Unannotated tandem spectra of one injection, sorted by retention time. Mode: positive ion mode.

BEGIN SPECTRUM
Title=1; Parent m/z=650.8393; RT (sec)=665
m/z	rel. int. %
124.127	64
126.147	77
133.134	77
283.345	67
381.299	76
482.699	100
632.837	65
634.842	63
647.712	57
648.933	60
END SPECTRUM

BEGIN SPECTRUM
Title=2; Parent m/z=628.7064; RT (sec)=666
m/z	rel. int. %
266.322	15
289.363	15
301.190	15
321.377	25
378.466	13
404.445	13
494.597	23
560.578	13
626.506	14
628.707	100
END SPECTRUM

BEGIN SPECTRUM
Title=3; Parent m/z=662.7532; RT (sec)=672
m/z	rel. int. %
132.070	15
133.086	26
137.137	17
177.111	33
195.120	15
283.172	32
408.428	18
510.559	18
552.328	18
662.752	100
END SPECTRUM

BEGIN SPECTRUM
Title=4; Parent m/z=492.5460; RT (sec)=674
m/z	rel. int. %
242.281	47
244.259	29
254.285	46
258.276	33
270.309	70
282.311	26
478.528	32
490.501	45
490.529	74
492.546	100
END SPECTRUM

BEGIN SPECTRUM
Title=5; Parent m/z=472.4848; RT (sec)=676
m/z	rel. int. %
147.036	3
163.149	6
170.161	4
222.237	3
233.217	4
300.290	3
361.340	5
445.700	5
469.545	8
472.484	100
END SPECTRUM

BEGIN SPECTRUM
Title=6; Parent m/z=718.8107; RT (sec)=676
m/z	rel. int. %
184.072	100
185.074	11
339.288	8
367.373	5
466.538	8
510.556	8
577.509	5
602.733	5
716.795	9
718.810	16
END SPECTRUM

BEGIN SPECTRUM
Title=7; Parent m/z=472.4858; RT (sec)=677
m/z	rel. int. %
111.120	4
121.101	4
207.141	4
305.136	5
314.340	5
372.086	4
429.266	5
429.330	4
469.542	7
472.487	100
END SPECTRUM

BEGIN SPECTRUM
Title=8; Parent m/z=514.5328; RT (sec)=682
m/z	rel. int. %
254.286	5
255.289	11
259.284	7
282.312	9
283.318	10
286.307	5
493.556	16
511.563	100
512.567	51
514.535	15
END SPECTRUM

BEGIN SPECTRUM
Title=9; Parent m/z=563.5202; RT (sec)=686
m/z	rel. int. %
270.317	42
282.317	62
284.295	100
378.376	32
506.569	37
510.559	45
510.611	36
544.518	32
561.582	30
563.518	37
END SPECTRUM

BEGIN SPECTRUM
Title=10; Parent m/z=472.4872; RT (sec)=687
m/z	rel. int. %
116.071	15
164.962	13
216.260	14
257.150	14
280.313	14
296.327	14
371.240	14
401.261	13
469.542	55
472.487	100
END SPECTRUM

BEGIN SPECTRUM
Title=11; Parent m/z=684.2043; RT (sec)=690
m/z	rel. int. %
225.042	62
239.093	61
240.094	23
355.066	85
359.028	100
360.031	27
361.026	26
362.023	27
429.088	86
430.092	39
END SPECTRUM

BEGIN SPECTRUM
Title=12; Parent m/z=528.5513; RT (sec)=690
m/z	rel. int. %
155.111	13
212.239	13
226.254	22
254.285	21
283.319	18
508.615	12
525.604	100
526.571	22
526.614	20
528.551	41
END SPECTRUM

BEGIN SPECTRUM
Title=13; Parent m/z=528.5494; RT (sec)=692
m/z	rel. int. %
254.226	8
256.287	16
272.323	9
283.321	14
424.418	10
460.421	8
507.570	8
525.602	100
526.605	16
528.551	49
END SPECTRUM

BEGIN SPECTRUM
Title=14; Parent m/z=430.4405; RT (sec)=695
m/z	rel. int. %
117.056	10
135.009	13
158.960	10
166.097	10
205.133	13
223.942	14
290.031	10
389.347	10
425.361	10
430.442	100
END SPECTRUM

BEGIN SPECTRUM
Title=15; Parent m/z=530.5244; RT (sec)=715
m/z	rel. int. %
111.118	11
118.082	15
151.094	14
190.161	15
206.775	11
209.114	13
476.744	11
488.526	15
528.549	100
530.524	77
END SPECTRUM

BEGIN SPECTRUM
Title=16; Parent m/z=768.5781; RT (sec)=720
m/z	rel. int. %
146.983	17
164.008	26
184.073	100
185.079	12
290.172	9
508.541	24
509.554	12
522.596	12
629.546	10
766.561	8
END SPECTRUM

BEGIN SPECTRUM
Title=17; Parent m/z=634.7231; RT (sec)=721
m/z	rel. int. %
124.087	100
125.072	31
268.300	26
283.261	18
466.531	21
508.554	26
614.614	22
631.634	19
633.153	18
634.723	45
END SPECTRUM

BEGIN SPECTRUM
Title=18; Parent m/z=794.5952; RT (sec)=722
m/z	rel. int. %
184.065	19
466.531	42
467.535	45
508.544	100
509.546	61
510.552	18
522.599	29
523.587	21
792.521	14
792.571	16
END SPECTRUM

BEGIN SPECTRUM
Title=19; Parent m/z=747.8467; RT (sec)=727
m/z	rel. int. %
164.007	6
184.073	100
185.078	11
265.251	8
361.271	10
466.533	8
467.542	8
522.593	11
605.548	18
747.850	11
END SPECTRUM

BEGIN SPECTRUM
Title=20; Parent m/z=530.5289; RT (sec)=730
m/z	rel. int. %
124.086	10
133.085	10
237.152	9
252.224	9
269.302	10
271.259	11
318.050	12
527.610	12
528.549	78
530.526	100
END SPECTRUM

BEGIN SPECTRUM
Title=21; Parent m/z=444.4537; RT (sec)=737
m/z	rel. int. %
110.070	7
125.079	7
151.145	8
282.305	7
286.310	8
287.310	6
379.375	6
438.848	8
442.368	6
444.453	100
END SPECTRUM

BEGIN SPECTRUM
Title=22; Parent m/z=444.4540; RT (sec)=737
m/z	rel. int. %
147.118	6
173.135	6
182.988	8
201.105	7
233.233	6
270.279	6
287.307	6
407.178	7
410.877	7
444.454	100
END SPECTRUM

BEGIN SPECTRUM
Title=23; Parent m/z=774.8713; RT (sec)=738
m/z	rel. int. %
164.007	13
184.047	9
184.072	100
203.183	12
481.554	9
508.544	19
522.591	27
523.604	13
731.490	11
774.871	18
END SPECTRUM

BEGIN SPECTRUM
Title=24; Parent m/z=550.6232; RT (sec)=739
m/z	rel. int. %
254.282	58
282.313	46
283.318	9
464.517	8
492.546	18
508.541	77
509.544	16
510.549	15
548.623	10
550.625	100
END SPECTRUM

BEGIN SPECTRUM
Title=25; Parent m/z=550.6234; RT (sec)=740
m/z	rel. int. %
226.251	16
254.281	47
282.312	60
283.318	24
464.511	18
465.541	12
492.552	12
508.543	69
509.545	25
550.624	100
END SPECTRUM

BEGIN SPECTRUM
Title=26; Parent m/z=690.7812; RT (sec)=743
m/z	rel. int. %
97.101	14
148.075	13
172.073	12
282.272	21
293.281	13
341.312	12
509.561	13
522.601	21
688.764	20
690.782	100
END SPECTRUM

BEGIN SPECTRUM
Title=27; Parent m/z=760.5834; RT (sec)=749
m/z	rel. int. %
184.071	100
185.076	10
281.053	10
295.099	8
299.062	17
309.276	12
494.564	12
504.106	8
508.547	8
522.590	22
END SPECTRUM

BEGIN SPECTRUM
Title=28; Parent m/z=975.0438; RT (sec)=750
m/z	rel. int. %
432.270	9
466.497	100
467.500	36
494.564	23
508.543	85
509.549	49
510.558	50
511.567	28
524.605	9
628.607	10
END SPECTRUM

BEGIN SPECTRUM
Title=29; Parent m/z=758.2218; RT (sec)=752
m/z	rel. int. %
124.086	14
184.072	100
299.060	22
415.034	19
482.527	21
494.567	23
503.109	20
522.603	16
697.473	17
713.381	32
END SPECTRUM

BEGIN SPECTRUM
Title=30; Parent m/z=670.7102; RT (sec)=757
m/z	rel. int. %
107.103	7
161.131	9
166.122	7
251.233	8
264.309	7
297.314	13
300.333	8
357.239	8
522.526	7
670.712	100
END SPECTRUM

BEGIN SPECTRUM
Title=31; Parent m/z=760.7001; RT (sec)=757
m/z	rel. int. %
177.135	9
184.100	100
185.101	7
255.254	6
285.324	7
393.309	5
522.674	13
757.681	8
758.666	7
760.693	11
END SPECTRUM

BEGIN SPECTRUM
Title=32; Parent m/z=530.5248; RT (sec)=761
m/z	rel. int. %
109.933	11
115.073	13
163.108	13
166.094	12
270.328	14
274.185	11
323.362	11
337.208	13
528.548	100
530.525	57
END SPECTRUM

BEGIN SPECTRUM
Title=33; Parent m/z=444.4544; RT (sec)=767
m/z	rel. int. %
120.987	17
160.091	11
166.105	12
167.105	11
196.214	10
301.142	11
353.244	13
399.172	11
400.384	13
444.456	100
END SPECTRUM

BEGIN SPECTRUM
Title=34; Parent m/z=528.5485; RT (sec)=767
m/z	rel. int. %
95.085	16
241.267	20
287.310	10
485.359	11
508.613	12
524.588	11
525.603	100
525.662	15
526.604	26
528.546	50
END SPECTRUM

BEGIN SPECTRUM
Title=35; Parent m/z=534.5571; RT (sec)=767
m/z	rel. int. %
254.281	29
256.260	35
268.293	28
270.312	37
282.313	34
284.292	42
520.573	50
531.485	24
532.542	100
534.558	52
END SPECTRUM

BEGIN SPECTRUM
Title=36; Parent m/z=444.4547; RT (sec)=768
m/z	rel. int. %
91.060	13
124.085	13
207.138	11
269.170	9
320.684	11
358.968	11
377.239	9
399.286	12
442.488	11
444.456	100
END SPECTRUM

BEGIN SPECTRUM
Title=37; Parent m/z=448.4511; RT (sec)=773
m/z	rel. int. %
109.081	21
113.093	14
173.081	12
277.137	14
357.269	13
391.424	14
402.341	13
405.918	15
446.461	21
448.451	100
END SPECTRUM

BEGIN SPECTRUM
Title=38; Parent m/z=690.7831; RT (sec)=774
m/z	rel. int. %
205.101	18
273.170	18
282.312	29
333.242	22
482.530	36
494.561	31
510.561	27
524.616	18
688.780	19
690.782	100
END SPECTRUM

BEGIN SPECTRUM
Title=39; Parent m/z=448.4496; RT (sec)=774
m/z	rel. int. %
109.143	14
124.084	13
136.059	12
247.050	12
278.243	15
291.229	15
349.169	16
401.324	16
418.288	12
448.450	100
END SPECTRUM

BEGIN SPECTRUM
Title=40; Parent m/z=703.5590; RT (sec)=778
m/z	rel. int. %
184.072	83
185.073	12
219.207	13
247.239	13
279.267	14
339.289	100
340.292	27
364.258	26
420.299	13
494.558	25
END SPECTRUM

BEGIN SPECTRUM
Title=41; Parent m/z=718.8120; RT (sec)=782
m/z	rel. int. %
88.060	5
155.178	5
184.072	100
185.075	18
339.286	8
494.571	10
495.568	6
522.595	7
716.807	8
718.819	13
END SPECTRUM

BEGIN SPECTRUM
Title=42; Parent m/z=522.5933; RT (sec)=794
m/z	rel. int. %
103.036	5
105.135	6
184.072	28
185.081	5
214.098	5
268.305	5
270.313	9
481.302	6
519.242	5
522.595	100
END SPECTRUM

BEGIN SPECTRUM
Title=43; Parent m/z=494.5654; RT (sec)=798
m/z	rel. int. %
124.088	16
139.118	7
184.073	11
247.989	7
330.971	7
403.881	7
470.249	8
477.232	9
492.878	8
494.566	100
END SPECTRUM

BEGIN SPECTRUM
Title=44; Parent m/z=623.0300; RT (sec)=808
m/z	rel. int. %
110.070	32
235.116	28
332.038	27
344.892	29
444.049	28
449.878	43
540.001	70
566.979	28
572.397	28
623.039	100
END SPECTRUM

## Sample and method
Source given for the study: Pseudomonas aeruginosa group
Mass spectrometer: maXis
Run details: material: sputum (uncultured); health: cystic fibrosis
Dataset: WinCF pH Experiments
